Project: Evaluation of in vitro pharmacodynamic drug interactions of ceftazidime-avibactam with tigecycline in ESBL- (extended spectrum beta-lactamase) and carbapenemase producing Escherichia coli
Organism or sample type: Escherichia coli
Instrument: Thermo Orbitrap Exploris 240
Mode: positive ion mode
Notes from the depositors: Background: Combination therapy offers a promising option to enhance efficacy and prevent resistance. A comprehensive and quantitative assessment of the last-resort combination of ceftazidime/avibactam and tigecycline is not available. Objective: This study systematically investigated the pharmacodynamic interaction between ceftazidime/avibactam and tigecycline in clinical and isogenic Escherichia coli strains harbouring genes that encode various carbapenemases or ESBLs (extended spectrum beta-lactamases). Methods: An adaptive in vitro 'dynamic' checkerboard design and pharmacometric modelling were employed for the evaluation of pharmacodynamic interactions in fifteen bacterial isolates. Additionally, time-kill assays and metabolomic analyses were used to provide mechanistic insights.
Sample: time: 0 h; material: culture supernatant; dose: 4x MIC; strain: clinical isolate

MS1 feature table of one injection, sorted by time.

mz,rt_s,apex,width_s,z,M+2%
171.1127,408,1.2e6,10,-,-
282.1420,408,1.2e6,5,-,-
399.1084,408,1.1e6,9,1,-
401.1550,408,1.1e6,5,-,-
516.2179,408,1.1e6,5,-,-
116.0890,408,1.1e6,5,-,-
514.1713,408,1.0e6,9,-,-
375.2236,408,8.4e5,7,-,-
431.2496,408,7.3e5,6,-,-
483.2423,408,6.4e5,5,-,-
440.2135,408,5.1e5,8,-,-
116.0533,409,4.2e6,5,-,-
461.2601,409,3.6e6,6,1,-
330.2020,409,2.4e6,6,1,-
68.0493,409,8.8e5,6,-,-
199.1438,409,7.5e5,7,-,-
296.1577,409,5.9e5,7,-,-
274.1759,410,4.3e6,6,-,-
74.0784,410,1.3e6,16,-,-
71.0620,410,8.5e5,16,-,-
651.3700,410,7.0e5,5,-,-
144.1017,410,5.3e5,20,-,-
286.2122,411,4.1e6,9,1,-
365.1792,411,2.8e6,7,1,-
417.2342,411,1.5e6,4,-,-
118.0769,411,1.3e6,16,-,-
223.1075,411,1.1e6,7,-,-
313.1327,411,8.5e5,6,-,-
633.3805,411,7.3e5,4,-,-
211.1055,411,5.5e5,12,-,-
116.0644,412,2.0e6,4,-,-
412.1896,412,1.3e6,6,-,-
70.0731,412,8.1e5,9,-,-
555.3127,412,5.8e5,14,-,-
570.3240,412,5.7e5,6,-,-
303.1311,412,5.3e5,6,-,-
574.3443,412,5.2e5,5,-,-
640.3541,413,5.6e6,5,1,-
398.1684,413,4.5e6,6,1,-
381.1530,413,1.2e6,6,-,-
746.4279,413,1.0e6,5,-,-
247.1286,413,8.2e5,4,-,-
645.4169,413,7.9e5,5,-,-
724.3841,413,7.0e5,5,-,-
741.3993,414,6.0e6,5,1,-
117.0674,414,5.0e6,16,-,-
213.1596,414,4.8e6,5,-,-
702.4021,414,4.1e6,6,1,-
572.3282,414,2.5e6,6,1,-
185.1647,414,2.5e6,5,-,-
677.3490,414,1.5e6,5,-,-
361.2092,414,1.3e6,5,-,-
475.2758,414,1.3e6,6,-,-
182.0810,414,1.0e6,6,-,-
493.2649,414,8.5e5,4,-,-
148.0603,414,8.2e5,6,-,-
517.2976,414,7.2e5,7,-,-
592.3540,414,6.8e5,7,-,-
675.3903,414,5.6e5,7,-,-
143.1177,415,2.9e6,12,-,-
458.1916,415,2.8e6,6,1,-
312.1663,415,1.1e6,9,-,-
68.0493,415,9.9e5,6,-,-
631.3650,415,7.5e5,6,-,-
400.2551,415,5.5e5,9,-,-
717.4016,416,5.5e6,5,1,-
739.3833,416,1.5e6,5,1,-
700.3859,416,1.1e6,5,-,-
228.4162,416,1.1e6,18,-,-
184.1330,416,5.1e5,9,-,-
715.3859,417,4.8e6,5,1,-
380.1788,417,4.6e6,5,1,-
396.1528,417,1.3e6,5,-,-
399.2346,417,1.2e6,7,-,-
515.2818,417,8.7e5,4,-,-
142.0861,417,5.9e5,19,-,-
359.1936,417,5.5e5,6,-,-
675.3335,417,5.4e5,4,-,-
346.1969,418,2.9e6,5,1,-
116.0542,418,2.1e6,4,-,-
116.0752,418,1.8e6,4,-,-
744.4124,418,1.5e6,6,1,-
271.1286,418,1.3e6,5,-,-
570.3122,418,1.1e6,4,-,-
70.0665,418,9.3e5,7,-,-
636.3263,418,8.1e5,4,-,-
737.3682,418,7.2e5,4,-,-
272.1602,419,5.7e6,6,1,-
187.1075,419,2.9e6,15,-,-
240.1340,419,1.6e6,9,1,-
503.2706,419,9.7e5,5,-,-
366.1768,420,1.8e6,9,1,22
116.0899,420,5.3e5,6,-,-
275.1235,420,1.9e6,5,-,-
442.1968,420,1.2e6,5,1,-
451.2184,420,9.1e5,6,-,-
384.1548,420,5.0e5,6,-,-
237.0868,421,4.9e6,8,1,-
513.2372,421,7.9e5,7,-,-
195.0875,422,1.7e6,11,1,-
116.0875,422,1.2e6,7,-,-
431.2497,422,6.6e5,13,-,-
187.1076,423,2.9e6,7,1,-
495.2446,423,2.2e6,5,1,-
409.2054,423,1.6e6,14,-,-
400.2188,423,1.6e6,9,1,99
388.2269,423,1.3e6,18,-,-
491.2528,423,8.3e5,6,-,-
177.1021,423,6.8e5,5,-,-
281.1605,424,2.7e6,7,1,-
507.2444,424,1.4e6,20,-,-
599.3390,424,1.0e6,13,1,-
509.2600,424,9.9e5,5,1,-
425.1795,424,6.3e5,6,-,-
378.1691,425,3.8e6,6,1,-
267.1337,425,1.2e6,6,1,-
167.0894,425,9.0e5,39,-,-
246.1446,425,8.4e5,7,-,-
374.1919,425,5.8e5,6,-,-
429.2341,425,5.6e5,5,-,-
317.1817,425,5.6e5,6,-,-
229.1428,425,5.6e5,7,-,-
382.1970,426,4.6e6,8,1,-
217.1181,426,1.1e6,18,-,-
443.2609,426,7.8e5,5,-,-
446.1895,426,5.7e5,5,-,-
427.2550,426,5.0e5,6,-,-
214.1266,427,2.9e6,29,-,-
477.2370,427,1.0e6,9,-,-
302.1819,427,8.7e5,6,-,-
286.1758,427,6.3e5,13,-,-
459.2556,427,6.3e5,6,1,-
104.0527,428,2.1e6,7,1,-
496.2873,428,1.9e6,8,1,-
132.0653,428,1.1e6,81,-,-
173.0919,428,9.0e5,6,-,-
470.2606,428,8.7e5,6,-,-
566.2925,428,7.7e5,6,1,-
417.1800,428,6.7e5,6,1,-
339.1660,428,5.6e5,8,-,-
489.2550,429,1.0e6,18,1,-
74.0599,429,5.8e5,30,-,-
334.1969,429,5.8e5,6,-,-
399.2347,430,5.3e6,6,1,-
358.1606,430,1.7e6,5,1,-
371.2287,430,1.3e6,6,-,-
313.1214,431,1.7e6,6,-,-
463.2158,431,1.4e6,9,1,-
230.0922,431,1.1e6,13,-,-
356.1451,431,7.6e5,7,-,-
189.1163,431,5.0e5,13,-,-
513.2814,432,3.5e6,10,1,-
143.1177,432,3.4e6,6,1,-
171.1127,432,1.2e6,6,-,-
321.1684,432,1.1e6,5,-,-
523.2392,432,1.1e6,6,1,-
468.2812,432,8.9e5,14,1,-
280.1307,433,2.1e6,6,-,-
301.1153,433,1.0e6,5,-,-
288.1189,433,5.4e5,6,-,-
557.2599,434,4.4e6,5,1,-
70.0638,434,3.0e6,6,-,-
220.1308,434,1.2e6,9,-,-
622.3070,434,7.5e5,5,-,-
69.7839,434,7.4e5,6,-,-
60.0433,434,7.0e5,11,-,-
202.1266,434,5.7e5,10,-,-
568.2969,435,1.1e6,6,1,-
71.0683,435,1.0e6,17,-,-
607.3078,435,7.2e5,5,-,-
345.1290,435,5.5e5,5,-,-
302.1708,436,9.2e5,21,-,-
329.1816,437,5.9e6,6,1,-
447.2445,437,5.0e6,5,1,3
409.1714,437,2.7e6,12,-,-
471.2556,437,2.6e6,13,-,-
692.3601,437,2.4e6,5,1,-
90.0548,437,1.5e6,36,-,-
527.2817,437,1.4e6,20,-,-
475.2393,437,8.9e5,6,-,-
350.1743,437,7.4e5,6,-,-
571.4170,438,2.9e6,7,1,-
251.1136,438,1.3e6,6,-,-
260.1603,438,1.1e6,5,-,-
400.2187,438,1.1e6,8,-,-
305.1128,438,8.3e5,6,-,-
276.1339,438,6.9e5,5,-,-
849.4422,438,5.2e5,4,-,-
351.1637,438,5.1e5,6,-,-
452.1902,439,4.2e6,6,1,5
626.3498,439,2.6e6,6,1,-
404.2266,439,2.2e6,5,1,-
357.2130,439,1.5e6,15,1,-
795.4708,439,1.4e6,6,1,-
69.0697,439,1.4e6,6,-,-
285.1012,439,1.0e6,12,-,-
827.4610,439,7.7e5,4,-,-
685.4230,439,7.0e5,5,-,-
594.3598,439,5.6e5,7,-,-
763.4809,439,4.9e5,4,-,-
272.1966,440,5.0e6,6,1,-
613.3657,440,2.4e6,6,1,-
304.1687,440,1.4e6,6,-,-
219.1274,440,1.1e6,8,-,-
498.1380,440,8.6e5,6,-,-
360.1540,440,7.7e5,7,-,-
383.2408,440,7.1e5,6,-,-
291.1548,440,6.4e5,7,-,-
746.4546,440,6.1e5,7,-,-
526.2865,440,5.5e5,4,-,-
228.4184,440,5.3e5,5,-,-
338.1707,441,3.8e6,6,1,-
428.2136,441,2.2e6,6,1,-
385.2192,441,1.1e6,6,-,-
175.0898,441,9.5e5,5,-,-
373.2078,441,9.2e5,7,-,-
303.2023,441,8.6e5,7,-,-
274.1759,441,7.9e5,6,-,-
127.0864,441,5.3e5,5,-,-
117.0741,442,5.1e6,6,-,-
283.1260,442,2.4e6,7,1,-
410.2030,442,1.6e6,6,1,-
173.0919,442,1.3e6,6,-,-
116.0680,442,7.4e5,4,-,-
353.1817,442,6.8e5,8,-,-
151.0615,442,6.4e5,6,-,-
384.2238,442,5.7e5,5,-,-
598.3070,442,5.2e5,6,-,-
197.1283,443,3.2e6,7,1,-
225.1232,443,9.8e5,7,-,-
331.2086,443,9.7e5,11,-,-
365.1816,443,6.2e5,13,-,-
459.2449,443,5.3e5,5,-,-
458.1916,443,5.3e5,7,-,-
330.0594,444,2.2e6,6,1,-
526.3229,444,1.5e6,12,1,-
373.2806,444,7.7e5,15,1,-
292.1288,444,5.8e5,5,-,-
347.1711,444,5.7e5,6,-,-
410.1749,444,5.4e5,14,-,-
499.2142,444,5.2e5,6,-,-
401.2867,445,2.9e6,7,1,-
404.1788,445,2.0e6,6,1,-
493.2375,445,1.2e6,13,1,-
242.1497,445,9.8e5,6,-,-
500.3549,445,8.8e5,7,1,-
461.2602,445,7.8e5,10,1,-
475.2393,445,7.8e5,6,-,-
506.3330,445,6.4e5,6,-,-
472.2593,445,5.7e5,12,1,-
642.3332,445,5.7e5,4,-,-
371.2285,445,1.7e6,6,1,-
387.1395,445,1.2e6,6,-,-
313.1214,445,1.1e6,7,1,-
612.3341,445,8.0e5,23,1,-
452.2134,445,6.3e5,8,-,-
460.3125,446,4.9e6,5,1,-
312.1526,446,3.2e6,4,1,-
299.1000,446,2.4e6,4,1,-
440.2136,446,1.2e6,6,1,-
143.0813,446,1.2e6,7,-,-
454.3020,446,9.0e5,14,1,-
154.0861,446,6.1e5,19,-,-
502.2865,446,5.4e5,4,-,-
581.3284,447,3.6e6,4,1,-
509.2113,447,3.0e6,5,1,-
452.1902,447,2.6e6,6,1,-
376.1265,447,2.4e6,4,1,-
489.3026,447,1.6e6,4,-,-
650.2901,447,1.0e6,5,1,-
271.1529,447,8.5e5,5,-,-
396.1640,447,8.2e5,4,-,-
565.2373,447,7.6e5,4,-,-
425.1791,447,6.6e5,4,-,-
420.2004,447,5.3e5,5,-,-
201.1232,448,6.0e6,8,-,-
183.1126,448,5.2e6,5,1,-
400.2075,448,3.0e6,7,1,-
74.0599,448,1.8e6,6,-,-
291.0739,448,7.0e5,4,-,-
351.0773,448,7.0e5,5,-,-
356.2177,448,6.8e5,7,-,-
438.1744,448,6.5e5,5,-,-
275.1386,448,5.7e5,6,-,-
513.1717,449,5.0e6,3,-,-
622.1641,449,3.3e6,3,-,-
366.0824,449,2.6e6,4,-,-
346.1970,449,2.0e6,5,1,-
433.2189,449,1.5e6,6,1,-
219.1280,449,6.4e5,5,-,-
182.0848,449,6.4e5,10,-,-
507.2111,449,6.2e5,5,1,-
155.1177,449,5.4e5,7,-,-
308.1115,449,5.3e5,4,-,-
345.1441,450,5.9e6,7,1,-
521.1170,450,1.8e6,3,-,-
265.0349,450,1.7e6,4,-,-
293.1625,450,5.9e5,5,-,-
384.1529,450,5.9e5,6,-,-
490.1460,450,5.5e5,7,-,-
188.1011,451,2.0e6,8,-,-
147.0439,451,1.4e6,8,1,-
383.1001,451,5.9e5,7,-,-
514.0750,451,5.9e5,4,-,-
714.1902,451,5.6e5,4,-,-
352.1377,451,5.3e5,5,-,-
136.0755,452,6.3e6,11,1,-
183.0843,452,5.0e6,6,1,-
323.0571,452,4.6e6,6,1,7
123.0439,452,1.4e6,11,1,-
440.1660,452,1.4e6,5,1,-
119.0490,452,8.7e5,11,-,-
210.0637,452,7.9e5,5,-,-
171.0746,452,5.8e5,10,-,-
420.1527,453,3.6e6,7,1,7
259.0922,453,2.4e6,5,1,-
333.0844,453,1.9e6,5,1,6
284.1004,453,1.7e6,5,-,-
555.1329,453,1.4e6,4,1,-
517.1771,453,1.1e6,4,-,-
297.0481,453,8.8e5,4,-,-
371.0403,453,7.4e5,5,-,-
593.0885,453,6.4e5,5,1,-
477.0223,453,5.5e5,5,-,-
631.0442,453,5.2e5,5,-,-
335.0039,454,4.8e6,6,1,15
382.1372,454,4.6e6,5,1,7
458.1085,454,9.4e5,6,1,16
420.0930,454,8.5e5,5,-,-
62.0599,454,5.3e5,11,-,-
322.0562,454,5.2e5,5,-,-
372.9597,455,1.5e6,6,1,25
104.0705,456,3.4e6,6,1,-
87.0439,456,1.2e6,6,-,-
86.0599,456,8.7e5,6,-,-
122.9243,456,8.3e5,6,-,-
329.0297,456,7.0e5,7,1,-
277.1180,456,5.3e5,4,-,-
379.0068,456,4.9e5,6,-,-
570.3237,457,1.6e6,6,1,-
239.1541,457,1.4e6,5,-,-
247.1287,457,1.1e6,4,-,-
608.2796,457,5.8e5,5,1,-
407.2650,458,5.1e6,6,1,3
281.1007,458,3.9e6,5,1,7
292.1168,458,2.4e6,3,-,-
400.2009,458,1.4e6,4,-,-
445.2207,458,1.3e6,5,1,-
164.0916,458,1.2e6,4,-,-
473.2269,458,8.9e5,4,1,-
337.0560,458,7.7e5,4,-,-
439.2425,458,5.7e5,6,-,-
299.1001,458,5.6e5,4,-,-
265.0349,458,1.3e6,6,-,-
146.0810,458,7.2e5,5,-,-
254.1610,458,7.1e5,4,-,-
242.1498,459,5.4e6,5,1,-
90.0548,460,1.4e6,21,-,-
433.2191,460,7.7e5,6,-,-
338.1708,460,5.4e5,6,-,-
150.0581,461,5.4e6,9,-,-
411.2365,461,9.7e5,4,-,-
313.1633,461,9.0e5,4,-,-
327.0174,461,6.5e5,5,-,-
593.3415,461,5.0e5,5,-,-
275.2074,462,4.8e6,21,1,-
233.1494,462,4.4e6,6,1,-
289.0616,462,4.3e6,5,-,-
509.2115,462,2.2e6,4,1,-
404.1692,462,1.2e6,5,1,-
592.2481,462,1.1e6,5,1,-
74.0599,462,6.4e5,15,-,-
284.1004,462,6.0e5,5,-,-
521.2479,462,5.8e5,5,-,-
216.2068,462,5.2e5,4,-,-
425.1794,462,4.9e5,5,-,-
366.2133,463,6.2e6,10,1,2
420.1528,463,2.2e6,5,1,-
454.3019,463,2.2e6,10,1,-
303.2024,463,1.8e6,6,1,-
328.1266,463,1.4e6,5,-,-
500.3548,463,1.2e6,6,1,-
571.2649,463,1.1e6,6,1,-
427.2548,463,7.7e5,5,1,-
190.0530,463,6.2e5,5,-,-
471.2557,463,6.1e5,10,1,-
233.0953,463,5.8e5,6,-,-
273.0877,463,5.2e5,4,-,-
778.3482,463,5.0e5,6,1,-
589.3657,463,4.9e5,8,1,-
555.3856,464,1.5e6,10,1,-
447.2445,464,7.9e5,6,1,-
434.1919,464,5.4e5,4,-,-
740.3923,464,5.4e5,11,1,-
382.1969,465,5.0e6,7,1,2
225.0980,466,5.2e6,7,1,-
173.1282,466,2.7e6,5,-,-
462.1978,466,1.1e6,6,1,-
215.1267,466,9.9e5,5,-,-
155.0813,466,5.9e5,5,-,-
